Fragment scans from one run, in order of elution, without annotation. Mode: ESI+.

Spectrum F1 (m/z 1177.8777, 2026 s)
248.9935|0.035,290.9666|0.017,304.9712|0.071,308.9259|0.022,322.8951|0.086,340.7889|1.000,341.8914|0.069,612.7292|0.015,614.1483|0.103,614.8265|0.415,615.7862|0.122,884.7147|0.040,885.7369|0.010

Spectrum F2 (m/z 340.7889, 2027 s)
187.0083|0.387,187.9880|0.013,249.0171|0.317,290.9253|0.051,304.9688|0.151,309.0000|0.220,309.8260|0.018,322.8883|1.000,323.8882|0.069

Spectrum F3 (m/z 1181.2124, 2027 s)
270.8963|0.047,340.9034|0.018,344.9225|0.019,362.8533|0.769,363.9205|0.032,451.0559|0.010,635.0228|0.076,636.1911|0.032,637.0424|1.000,638.0912|0.161,907.1870|0.274,908.0908|0.088,933.4752|0.010,1149.2693|0.010

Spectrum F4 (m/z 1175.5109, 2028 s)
545.1929|0.191,562.3715|1.000,630.1607|0.145,792.5062|0.138,799.2602|0.274,902.1384|0.328,912.1329|0.196,920.2033|0.365,961.4185|0.236,981.2205|0.138,1033.3942|0.179,1073.4546|0.217,1105.7186|0.492,1106.5601|0.626,1107.2605|0.182,1108.5345|0.218,1156.8861|0.238,1159.0736|0.145

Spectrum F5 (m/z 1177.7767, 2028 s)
248.9237|0.039,290.9378|0.019,304.8192|0.072,308.9703|0.022,322.9848|0.072,340.9024|1.000,341.9373|0.072,562.2620|0.015,612.4457|0.012,613.6264|0.059,614.6264|0.481,615.6307|0.113,635.1152|0.012,884.6482|0.055,885.7853|0.017,1159.3398|0.013

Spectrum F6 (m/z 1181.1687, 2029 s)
270.9234|0.042,340.8879|0.010,344.8132|0.016,362.8401|0.787,363.9088|0.037,451.1750|0.012,634.9373|0.097,636.1307|0.034,637.1311|1.000,638.0737|0.140,907.1880|0.308,908.0715|0.104,909.2045|0.010,1149.1825|0.011

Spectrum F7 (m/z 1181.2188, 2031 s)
270.8563|0.047,330.9283|0.014,340.9723|0.016,344.8805|0.016,362.9053|0.837,363.9493|0.049,451.1241|0.010,634.9647|0.120,637.0273|1.000,637.9734|0.166,907.0601|0.289,908.1746|0.111,933.4702|0.015

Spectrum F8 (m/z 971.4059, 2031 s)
230.8108|0.032,248.9096|0.215,803.3907|0.026,804.3895|0.011,939.3331|0.426,940.2461|0.171,953.2720|1.000,954.2366|0.388

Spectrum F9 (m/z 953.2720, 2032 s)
216.9067|0.062,230.9048|0.166,248.9147|1.000,337.1821|0.190,357.1681|0.079,407.2733|0.190,427.0311|0.081,435.1476|0.048,449.1205|0.081,529.0551|0.369,530.0515|0.051,585.1932|0.437,586.1917|0.071,599.1024|0.321,600.0135|0.062,603.1689|0.120,655.2116|0.187,673.1492|0.094

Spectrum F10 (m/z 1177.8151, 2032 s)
249.0027|0.051,290.9142|0.027,304.9536|0.084,308.8575|0.034,322.8918|0.112,340.8636|1.000,342.0214|0.072,612.6091|0.015,614.1221|0.169,614.8298|0.476,615.8458|0.105,635.0178|0.011,884.1126|0.012,884.8138|0.033,885.8192|0.014

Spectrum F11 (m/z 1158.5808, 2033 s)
309.0879|0.187,323.0117|0.301,406.3249|0.344,418.6655|0.246,523.3152|0.229,801.7452|0.235,819.4975|1.000,916.0562|0.229,1039.6799|0.300,1042.5961|0.200,1045.1184|0.177,1070.1787|0.315,1097.5798|0.293,1122.7352|0.201,1123.3601|0.493,1139.6733|0.373,1141.4517|0.389,1156.5525|0.628

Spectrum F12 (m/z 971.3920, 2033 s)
216.8953|0.017,230.9494|0.027,248.8566|0.207,803.3210|0.030,804.3388|0.013,939.2856|0.442,940.3080|0.177,951.2129|0.011,953.2380|1.000,954.2747|0.409

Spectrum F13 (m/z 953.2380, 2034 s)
216.9224|0.061,230.9348|0.140,248.9561|1.000,337.2256|0.148,357.2614|0.036,407.4075|0.194,529.0930|0.332,529.9957|0.065,571.2695|0.029,585.0480|0.378,586.0444|0.050,599.0222|0.345,599.9677|0.052,603.0643|0.106,655.2101|0.191,656.1511|0.060,673.1220|0.093,723.2310|0.059

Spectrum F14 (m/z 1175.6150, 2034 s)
562.2311|0.572,563.1767|0.205,794.5412|0.178,833.6530|0.202,834.5250|0.144,849.3654|0.181,902.2244|0.422,903.3178|0.357,904.5515|0.869,945.3831|0.245,1105.2812|1.000,1106.0459|0.579,1106.6674|0.261,1108.5747|0.273,1129.1907|0.204,1141.0541|0.229,1173.1388|0.398,1174.0737|0.876

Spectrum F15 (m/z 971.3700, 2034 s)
230.8985|0.027,248.8775|0.215,803.3139|0.024,804.3487|0.013,939.3533|0.397,940.4035|0.158,953.3013|1.000,954.2559|0.362

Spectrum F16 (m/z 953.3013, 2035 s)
216.9105|0.114,230.9532|0.223,248.9321|1.000,337.1664|0.240,354.8342|0.079,407.2698|0.198,449.1786|0.088,528.9719|0.504,530.0075|0.059,585.0397|0.531,585.9837|0.107,598.9869|0.461,600.1111|0.083,603.0815|0.179,655.1487|0.218,655.9515|0.075,673.0591|0.101,674.1281|0.056

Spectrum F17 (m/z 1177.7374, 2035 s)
248.9748|0.039,290.9297|0.034,304.9607|0.085,308.9472|0.034,322.9520|0.094,323.9602|0.012,340.8752|1.000,341.9630|0.069,562.2786|0.013,612.8506|0.015,613.9056|0.036,614.6441|0.514,615.7954|0.120,883.7117|0.011,884.6793|0.037,885.7514|0.020,1158.5098|0.012,1159.3666|0.011

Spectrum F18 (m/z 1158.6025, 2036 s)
406.3447|0.218,434.7928|0.293,753.2773|0.240,829.0205|0.370,1016.6666|0.178,1020.0428|0.218,1029.6453|0.278,1037.2842|0.160,1057.4292|0.192,1063.3485|0.231,1070.3005|1.000,1111.4470|0.202,1120.3579|0.232,1123.6976|0.201,1139.2211|0.497,1140.0640|0.153,1140.9744|0.251,1156.3733|0.452

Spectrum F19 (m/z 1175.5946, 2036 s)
340.9362|0.279,562.1233|0.755,563.1771|0.426,564.6070|0.173,596.6508|0.172,632.2516|0.218,675.4669|0.222,874.3796|0.137,902.1770|0.213,1038.3457|0.144,1065.1901|0.168,1105.3602|0.907,1106.2666|1.000,1107.0967|0.208,1157.0343|0.193,1158.5100|0.269,1173.2750|0.371,1174.0020|0.256

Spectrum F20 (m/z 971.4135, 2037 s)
216.9619|0.011,230.9998|0.034,248.9670|0.223,803.2416|0.030,804.2630|0.012,939.2563|0.416,940.2468|0.170,951.2186|0.010,953.1834|1.000,954.1812|0.447

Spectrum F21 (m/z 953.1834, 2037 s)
216.8289|0.072,230.9521|0.225,248.8341|1.000,337.2598|0.207,357.1286|0.075,389.0327|0.048,407.2797|0.165,427.3495|0.043,435.2401|0.046,449.1130|0.080,528.9494|0.498,585.0352|0.582,586.1894|0.069,599.0913|0.395,600.1415|0.054,603.0291|0.138,654.9610|0.223,673.1437|0.107

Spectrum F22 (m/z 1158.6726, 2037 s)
230.8791|0.165,291.0567|0.213,341.0502|0.147,434.7849|0.367,593.0753|0.255,661.1419|0.184,819.3470|0.261,973.6699|0.303,1020.9183|0.169,1050.8527|0.155,1051.5548|0.234,1070.3037|0.164,1111.4401|0.125,1112.2303|0.217,1137.9712|0.273,1139.3884|1.000,1140.2838|0.425,1156.5903|0.685

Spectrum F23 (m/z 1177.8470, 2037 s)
248.8728|0.044,290.8678|0.026,304.9236|0.086,308.9099|0.029,322.8460|0.094,340.9021|1.000,341.9174|0.050,362.9242|0.016,613.0208|0.020,614.1487|0.123,614.8579|0.463,615.7991|0.081,635.0671|0.020,883.9586|0.021,884.7394|0.036,885.6016|0.017,1158.5140|0.012

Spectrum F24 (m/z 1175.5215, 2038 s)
486.0010|0.119,501.4144|0.084,545.6227|0.106,562.0025|0.230,745.6182|0.103,902.2803|0.148,926.3276|0.144,1037.4325|0.115,1044.7932|0.085,1105.1727|0.854,1106.2576|1.000,1115.5698|0.218,1121.4524|0.080,1141.3641|0.083,1142.3188|0.148,1157.2223|0.574,1159.4470|0.096,1173.3126|0.324

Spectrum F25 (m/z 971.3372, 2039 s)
216.9794|0.013,231.0049|0.030,248.9247|0.227,803.2382|0.028,937.3251|0.010,939.1832|0.427,940.2637|0.192,951.3190|0.022,953.1392|1.000,954.3232|0.407

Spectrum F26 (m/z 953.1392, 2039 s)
216.9392|0.045,230.8626|0.166,248.9198|1.000,249.9331|0.052,337.3519|0.161,357.0729|0.075,407.2759|0.155,449.2753|0.051,529.0972|0.516,530.0187|0.074,585.1804|0.509,586.2225|0.054,599.0695|0.381,600.0506|0.055,603.0690|0.186,655.2130|0.150,673.0410|0.090,723.2103|0.111

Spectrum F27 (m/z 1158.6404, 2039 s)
304.9155|0.340,406.0677|0.309,434.9865|0.299,736.0777|0.417,819.5136|0.271,830.2347|0.585,884.2776|0.262,964.7605|0.313,1070.2878|0.289,1079.4788|0.346,1103.3856|0.278,1121.9031|0.383,1122.5742|0.469,1139.4673|1.000,1140.5306|0.649,1141.4207|0.378,1142.5135|0.309,1156.5089|0.942

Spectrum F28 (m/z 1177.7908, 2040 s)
249.0244|0.037,291.0305|0.033,304.9976|0.076,308.8494|0.028,322.8401|0.105,340.8313|1.000,341.9635|0.036,362.8276|0.012,612.7763|0.014,614.6138|0.534,615.7947|0.049,634.9788|0.022,884.5588|0.054,885.3519|0.012,907.2981|0.013,1158.3854|0.022,1159.2009|0.011,1176.1729|0.010

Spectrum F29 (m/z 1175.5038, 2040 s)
313.9637|0.153,341.2191|0.165,524.8704|0.129,562.3735|0.331,631.8980|0.112,776.3859|0.098,902.3920|0.095,903.3201|0.131,1053.4125|0.086,1105.3433|1.000,1106.4720|0.797,1107.4631|0.300,1127.9502|0.117,1147.1562|0.103,1157.2861|0.224,1158.7119|0.144,1172.6833|0.207,1173.4712|0.443

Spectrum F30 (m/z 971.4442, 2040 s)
230.9552|0.029,248.9667|0.235,803.3029|0.031,804.3132|0.011,937.2618|0.020,938.7278|0.045,939.3489|0.420,940.2979|0.178,951.1308|0.028,952.7253|0.115,953.3447|1.000,954.2033|0.407

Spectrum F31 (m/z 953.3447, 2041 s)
216.9242|0.067,230.8103|0.133,248.8109|1.000,319.3256|0.064,337.1608|0.199,407.2244|0.160,427.1846|0.042,434.8735|0.047,528.9804|0.438,530.1326|0.079,585.0208|0.461,585.9200|0.075,599.1360|0.250,600.0786|0.050,603.1190|0.171,655.1578|0.135,673.0027|0.097,723.1672|0.070

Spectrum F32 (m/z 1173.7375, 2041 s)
319.2644|0.044,463.7171|0.062,635.1377|0.043,746.7518|0.057,783.5302|0.050,926.4807|0.042,995.2488|0.066,997.3647|0.086,1015.3445|0.042,1071.4678|0.049,1105.3142|1.000,1106.4143|0.187,1128.4033|0.049,1141.2954|0.052,1153.3790|0.087,1154.4658|0.129,1156.5061|0.085,1171.5098|0.296

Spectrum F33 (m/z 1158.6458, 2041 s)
340.9970|0.436,407.4111|0.445,434.5092|0.406,841.4453|0.166,945.8701|0.220,963.1355|0.338,1010.4014|0.197,1038.4158|0.357,1067.9939|0.195,1069.2593|0.171,1070.6201|0.516,1113.1855|0.220,1123.2690|0.209,1132.0415|0.239,1138.1667|0.535,1139.3479|0.381,1140.5596|0.194,1156.7190|1.000

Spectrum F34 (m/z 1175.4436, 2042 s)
340.8819|0.104,450.6602|0.127,562.1728|0.242,612.9490|0.107,878.2253|0.208,902.1286|0.214,917.7725|0.137,1003.5833|0.120,1103.7357|0.175,1105.2400|1.000,1106.2632|0.631,1107.1420|0.353,1108.0458|0.253,1118.9625|0.208,1139.4103|0.116,1154.3053|0.107,1155.8875|0.205,1157.1193|0.312

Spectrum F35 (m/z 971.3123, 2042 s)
230.8294|0.029,248.9823|0.217,585.1971|0.010,803.3074|0.028,804.2913|0.010,937.3594|0.013,938.7255|0.032,939.3806|0.408,940.3147|0.172,951.1858|0.037,953.2395|1.000,954.1927|0.385

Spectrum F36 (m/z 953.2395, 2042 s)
216.9083|0.067,230.9357|0.204,248.8545|1.000,337.2868|0.209,407.1862|0.187,427.2529|0.047,435.0509|0.045,449.1920|0.063,529.0712|0.401,530.1676|0.095,585.0548|0.350,586.1877|0.074,599.0134|0.340,600.1918|0.052,603.0610|0.244,655.0623|0.160,656.3154|0.037,673.3923|0.067

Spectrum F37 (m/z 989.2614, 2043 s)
270.8945|0.338,288.9188|0.108,457.0546|0.047,525.1542|0.159,624.9443|0.038,713.3254|0.050,743.4705|0.296,823.5455|0.440,879.5623|0.245,897.2463|0.054,953.7151|0.061,959.3155|0.411,969.2793|0.075,971.1628|1.000,972.2375|0.141,973.3001|0.208,986.2964|0.082,987.5349|0.252

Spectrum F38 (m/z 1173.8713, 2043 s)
581.1288|0.062,587.1973|0.036,727.4024|0.044,875.6046|0.034,925.7566|0.041,1003.7239|0.067,1015.2338|0.048,1102.6044|0.098,1105.3237|1.000,1106.3326|0.211,1113.1598|0.109,1138.1104|0.034,1138.9762|0.069,1153.0569|0.121,1154.8901|0.119,1156.9073|0.073,1171.3704|0.106,1172.2378|0.066

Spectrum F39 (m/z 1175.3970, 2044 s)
340.8913|0.103,562.4099|0.288,563.1511|0.071,612.5856|0.081,834.4935|0.086,954.7556|0.089,987.7624|0.065,1072.3647|0.068,1086.3105|0.068,1103.4705|0.120,1105.0054|0.583,1106.2517|1.000,1107.3347|0.593,1121.2455|0.078,1156.3342|0.242,1157.1580|0.188,1166.3737|0.066,1172.8884|0.104

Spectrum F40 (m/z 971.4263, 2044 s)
216.9046|0.011,230.8817|0.035,248.9439|0.225,803.3533|0.026,937.2409|0.023,939.2283|0.426,940.2028|0.178,951.2222|0.047,953.2033|1.000,954.1921|0.384

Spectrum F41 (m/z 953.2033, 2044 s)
216.8674|0.055,230.9964|0.131,248.9129|1.000,337.2306|0.188,357.2645|0.055,407.3923|0.079,435.1703|0.074,449.1719|0.068,529.0121|0.406,530.1762|0.085,585.0107|0.418,586.2047|0.071,599.0472|0.310,600.0759|0.073,602.9935|0.159,655.1289|0.199,673.1454|0.055,723.1740|0.068

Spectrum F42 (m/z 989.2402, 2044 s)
270.9641|0.442,288.8818|0.083,457.1970|0.105,525.2011|0.177,605.2487|0.064,643.0861|0.056,743.5065|0.750,805.4361|0.048,823.3917|0.768,879.3824|0.372,955.3882|0.069,957.3708|0.049,959.2847|0.758,970.0551|0.084,971.3706|1.000,973.2678|0.390,986.2869|0.126,987.3914|0.373

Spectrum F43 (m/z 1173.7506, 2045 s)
562.5566|0.119,629.1402|0.065,746.5746|0.079,802.0604|0.068,925.5722|0.066,972.6177|0.093,994.7766|0.163,1003.3615|0.073,1042.9774|0.062,1094.4010|0.098,1105.2839|1.000,1106.1697|0.483,1126.1266|0.068,1127.1083|0.117,1146.1602|0.073,1153.3376|0.265,1154.3864|0.254,1171.4404|0.226

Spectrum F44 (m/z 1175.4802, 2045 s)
340.9843|0.330,449.0284|0.131,514.4830|0.086,562.2507|0.198,612.8152|0.112,902.1431|0.261,1037.4446|0.175,1105.2043|1.000,1106.3424|0.580,1107.7256|0.173,1108.6611|0.226,1130.3735|0.086,1131.1189|0.150,1136.7603|0.197,1141.3179|0.118,1155.3604|0.279,1157.0646|0.393,1173.3303|0.416

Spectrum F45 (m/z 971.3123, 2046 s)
216.9250|0.013,230.9779|0.031,248.9238|0.225,803.3559|0.021,937.4075|0.027,939.1990|0.420,940.2637|0.173,951.2695|0.054,953.0905|1.000,954.2382|0.419

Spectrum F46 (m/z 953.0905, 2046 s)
216.8800|0.051,230.8894|0.142,248.9470|1.000,337.2928|0.180,338.2072|0.055,389.2014|0.079,407.3803|0.150,435.1388|0.054,449.1842|0.082,529.0124|0.342,530.1304|0.085,585.1441|0.392,586.0831|0.064,599.0321|0.309,600.0380|0.064,602.9860|0.197,655.2396|0.215,673.0177|0.088

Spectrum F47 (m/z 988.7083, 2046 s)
270.9119|0.105,406.2571|0.035,604.5405|0.053,710.0704|0.041,823.4086|0.074,858.4551|0.034,877.4780|0.050,926.6010|0.045,928.7986|0.037,951.0544|0.036,957.3828|0.061,959.0823|0.047,969.3498|0.050,970.4138|0.082,971.2939|1.000,972.3049|0.038,977.3457|0.042,986.2473|0.190

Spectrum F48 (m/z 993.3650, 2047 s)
270.8729|1.000,288.8795|0.107,527.2986|0.136,745.4876|0.367,746.5324|0.273,825.4733|0.765,826.4811|0.412,827.4705|0.152,881.5045|0.368,882.4019|0.199,961.4370|0.889,962.3798|0.491,963.3256|0.168,975.4080|0.443,976.3855|0.281,977.4184|0.102,990.7983|0.098,991.4615|0.635

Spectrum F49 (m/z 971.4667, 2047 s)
216.8118|0.015,230.8597|0.040,248.8770|0.233,803.2918|0.032,804.4401|0.014,937.2542|0.032,938.5399|0.035,939.2862|0.425,940.4101|0.205,951.3382|0.062,952.6977|0.118,953.3088|1.000,954.2615|0.461

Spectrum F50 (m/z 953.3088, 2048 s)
230.9381|0.164,248.9011|1.000,337.2094|0.183,357.2407|0.055,407.3093|0.095,435.1210|0.051,449.2375|0.050,529.0596|0.453,530.1022|0.066,571.1666|0.050,585.0695|0.458,586.1218|0.091,599.0733|0.318,603.0034|0.167,604.1372|0.058,655.0651|0.166,673.1379|0.091,723.2578|0.074

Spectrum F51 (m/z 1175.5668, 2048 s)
305.0375|0.087,322.7734|0.095,340.8660|0.742,562.0743|0.108,565.0026|0.064,612.4575|0.412,761.2705|0.099,902.2795|0.129,1099.3290|0.152,1105.2698|0.620,1106.2242|1.000,1107.2361|0.106,1129.5221|0.071,1151.4819|0.321,1156.3401|0.154,1157.1143|0.162,1158.3457|0.209,1173.5507|0.073

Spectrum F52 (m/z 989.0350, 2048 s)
270.7878|0.615,288.8487|0.103,457.1411|0.083,525.2385|0.107,743.6373|0.482,805.4159|0.068,822.7765|0.091,823.5459|0.596,877.5608|0.065,879.3734|0.315,959.3823|0.662,968.2485|0.090,969.2998|0.073,970.4741|0.111,971.2908|1.000,973.3997|0.387,986.7321|0.126,987.3708|0.281

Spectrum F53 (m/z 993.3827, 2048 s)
270.8705|0.892,288.9714|0.112,527.2447|0.085,745.5309|0.356,746.5793|0.264,747.5485|0.098,825.5036|0.715,826.4896|0.448,827.4686|0.131,881.5475|0.331,882.5655|0.238,961.4109|0.820,962.4412|0.437,963.3689|0.165,975.3991|0.463,976.4810|0.283,977.4056|0.100,991.3344|1.000

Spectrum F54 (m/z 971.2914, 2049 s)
216.9390|0.016,230.9024|0.040,248.8960|0.235,602.9966|0.011,803.3030|0.024,937.2508|0.045,939.2040|0.457,940.2542|0.150,951.2149|0.089,952.5588|0.115,953.2317|1.000,954.1603|0.376

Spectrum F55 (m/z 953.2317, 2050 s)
230.9117|0.173,248.8973|1.000,250.0103|0.057,337.1816|0.174,356.9820|0.047,407.2928|0.111,408.4269|0.047,449.1471|0.050,529.1824|0.345,530.0118|0.067,585.0839|0.524,586.1743|0.054,599.0422|0.281,603.1513|0.262,604.1653|0.042,655.0375|0.174,673.2850|0.086,723.1785|0.075

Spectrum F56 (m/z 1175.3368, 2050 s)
304.7205|0.071,340.9593|0.906,562.2459|0.088,612.6569|0.699,884.5939|0.074,899.3072|0.101,1037.3119|0.088,1038.4656|0.111,1097.1517|0.074,1105.1606|1.000,1106.1796|0.775,1107.4585|0.305,1126.1077|0.157,1131.1447|0.085,1155.1782|0.130,1156.4146|0.226,1157.2972|0.367,1173.5457|0.114

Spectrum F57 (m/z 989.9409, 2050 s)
270.9655|0.845,288.9631|0.084,457.3229|0.087,525.0948|0.165,643.2079|0.153,713.1483|0.106,743.5104|0.453,823.3668|1.000,879.3087|0.410,957.4685|0.097,958.7424|0.112,959.3823|0.871,960.4417|0.091,971.3723|0.645,972.4147|0.102,973.2568|0.536,974.4153|0.081,987.3310|0.302

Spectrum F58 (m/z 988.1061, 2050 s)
270.7682|0.528,457.1522|0.269,741.5730|0.270,742.4810|0.247,810.4833|0.162,821.3369|0.351,822.3995|0.220,877.3483|0.200,878.5966|0.174,956.7834|0.216,957.5370|0.510,958.4753|0.169,969.2088|0.649,970.4045|0.225,971.2317|1.000,972.3140|0.304,985.4377|0.286,986.3313|0.175

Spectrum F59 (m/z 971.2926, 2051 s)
216.9407|0.011,230.8745|0.037,248.9346|0.233,603.0093|0.014,803.2227|0.032,804.4699|0.013,937.3026|0.045,939.1548|0.484,940.3120|0.174,951.3394|0.108,952.4767|0.111,953.1741|1.000,954.2563|0.404

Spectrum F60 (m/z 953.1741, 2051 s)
216.9362|0.062,230.8582|0.138,248.8602|1.000,319.1755|0.050,337.2227|0.190,407.3311|0.135,435.2098|0.058,529.1863|0.299,571.1390|0.048,585.1024|0.430,586.1886|0.110,599.1592|0.238,600.1783|0.067,603.0289|0.170,655.1685|0.166,656.1001|0.046,673.1923|0.108,723.2349|0.064

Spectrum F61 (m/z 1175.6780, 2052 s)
249.0163|0.112,340.8207|1.000,409.4486|0.089,562.2364|0.116,612.3917|0.694,613.3494|0.153,621.1619|0.110,1037.0989|0.134,1105.3037|0.601,1106.3796|0.836,1107.2034|0.180,1109.3090|0.243,1113.9857|0.115,1139.2219|0.230,1155.5984|0.132,1156.9365|0.280,1157.9214|0.225,1173.4553|0.267

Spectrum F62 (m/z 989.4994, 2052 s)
270.8078|0.685,288.8212|0.141,457.2237|0.104,525.1299|0.186,741.5681|0.077,743.5906|0.625,805.3751|0.062,821.4438|0.060,823.4629|1.000,878.5010|0.057,879.4503|0.469,957.3398|0.183,958.2363|0.085,959.4680|0.983,971.2446|0.914,972.2380|0.089,973.3929|0.439,987.2474|0.342

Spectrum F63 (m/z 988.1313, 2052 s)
270.8876|0.837,739.6589|0.190,741.4565|0.346,742.5615|0.358,819.4615|0.243,821.3680|1.000,822.4410|0.304,877.2579|0.497,878.3635|0.244,955.2791|0.320,957.3410|0.862,958.4323|0.396,969.3323|0.613,970.4382|0.364,971.2664|0.732,972.4910|0.188,985.2875|0.268,986.1854|0.246

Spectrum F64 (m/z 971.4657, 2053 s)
216.9406|0.011,230.8842|0.037,248.9188|0.232,803.2793|0.024,937.2612|0.050,938.4969|0.058,939.2783|0.377,940.2593|0.167,951.2391|0.117,953.1577|1.000,954.2034|0.383

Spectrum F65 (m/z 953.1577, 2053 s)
216.8513|0.091,230.9451|0.172,248.8305|1.000,337.2160|0.176,338.3091|0.048,407.2960|0.162,435.0607|0.048,449.1019|0.063,528.9861|0.360,530.1476|0.073,585.0587|0.565,586.2194|0.102,599.0156|0.329,600.1346|0.073,602.9648|0.295,604.0557|0.071,655.1487|0.205,673.1077|0.065

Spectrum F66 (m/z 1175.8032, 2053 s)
290.8834|0.068,323.0023|0.125,340.9601|1.000,562.1165|0.080,612.6227|0.420,613.8878|0.083,614.8135|0.100,817.3085|0.066,1079.7365|0.120,1105.2676|0.734,1106.1660|0.695,1107.3461|0.272,1108.4164|0.150,1139.1084|0.106,1156.2811|0.137,1157.4211|0.232,1158.3948|0.088,1173.2625|0.179

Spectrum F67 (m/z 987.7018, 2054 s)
270.8506|0.685,457.2587|0.143,523.2031|0.121,711.1333|0.087,739.5009|0.181,740.4229|0.201,741.4509|0.489,803.4797|0.108,821.2040|1.000,875.4930|0.119,877.4765|0.296,956.5211|0.273,957.3974|0.895,969.3553|0.401,970.4556|0.120,971.2593|0.599,985.2126|0.357,986.1360|0.311

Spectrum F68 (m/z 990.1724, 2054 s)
270.9326|0.863,288.9531|0.141,525.0881|0.173,643.0524|0.154,713.2176|0.148,743.4545|0.452,744.5355|0.157,823.2649|1.000,824.5117|0.323,879.2726|0.495,957.4510|0.151,959.2724|0.774,960.3842|0.272,971.2615|0.473,972.4187|0.151,973.2737|0.417,987.2769|0.458,988.2613|0.208

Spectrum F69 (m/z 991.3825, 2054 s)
270.9051|0.109,457.1978|0.019,525.2189|0.023,743.4952|0.056,744.4706|0.043,805.4300|0.024,823.4571|0.155,824.3978|0.025,879.4848|0.053,957.3881|0.025,958.8083|0.048,959.4707|0.101,960.4426|0.033,971.3824|0.018,972.5295|0.017,973.4062|0.107,974.2512|0.017,989.2857|1.000

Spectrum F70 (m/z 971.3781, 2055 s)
216.8949|0.014,230.8831|0.048,248.9799|0.261,249.9740|0.010,803.3680|0.027,804.4291|0.015,936.6807|0.012,937.3380|0.052,938.5397|0.066,939.3323|0.420,940.2752|0.163,951.1806|0.169,952.4704|0.144,953.2901|1.000,954.3184|0.390

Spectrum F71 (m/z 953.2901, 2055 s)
217.0148|0.082,230.9199|0.183,248.8701|1.000,337.1766|0.161,405.3902|0.058,407.3653|0.142,435.0813|0.062,449.2748|0.057,529.0253|0.324,529.9594|0.102,571.1912|0.073,585.0292|0.499,586.1802|0.155,599.0764|0.277,599.9601|0.077,603.0652|0.283,655.1479|0.129,723.1182|0.050

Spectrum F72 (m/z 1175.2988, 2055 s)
248.9861|0.100,305.0084|0.112,323.0138|0.108,340.3061|0.149,340.9399|0.707,341.8848|0.146,612.1245|0.241,612.7979|0.328,1037.4973|0.120,1105.1733|1.000,1106.3420|0.390,1107.3099|0.121,1108.2292|0.090,1115.0675|0.142,1138.6882|0.121,1156.3293|0.128,1157.2598|0.464,1173.5076|0.191

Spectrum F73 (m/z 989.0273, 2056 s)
270.9034|0.667,288.8324|0.154,525.2915|0.119,741.5005|0.138,743.5535|0.345,821.3586|0.244,822.4348|0.213,823.5283|0.536,877.4088|0.155,879.4427|0.210,957.2751|0.282,958.3325|0.243,959.4136|0.556,969.3856|0.102,971.2214|0.918,972.3447|0.169,973.4392|0.283,987.2812|1.000

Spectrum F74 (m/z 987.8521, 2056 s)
270.9417|1.000,288.8737|0.163,457.1857|0.166,523.2662|0.193,741.4661|0.555,803.4954|0.160,819.3314|0.152,820.3512|0.198,821.5222|0.682,822.4476|0.255,877.3592|0.381,955.3113|0.244,956.3425|0.213,957.4022|0.730,969.0726|0.204,970.1067|0.172,971.4852|0.477,985.4593|0.288

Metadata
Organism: Natranaeroarchaeum aerophilus
Instrument: LTQ XL
Run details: setting: hypersaline lake isolate; material: archaeal biomass lipid extract
Title: Lipidome of archaea From Hypersaline Lakes2
Repository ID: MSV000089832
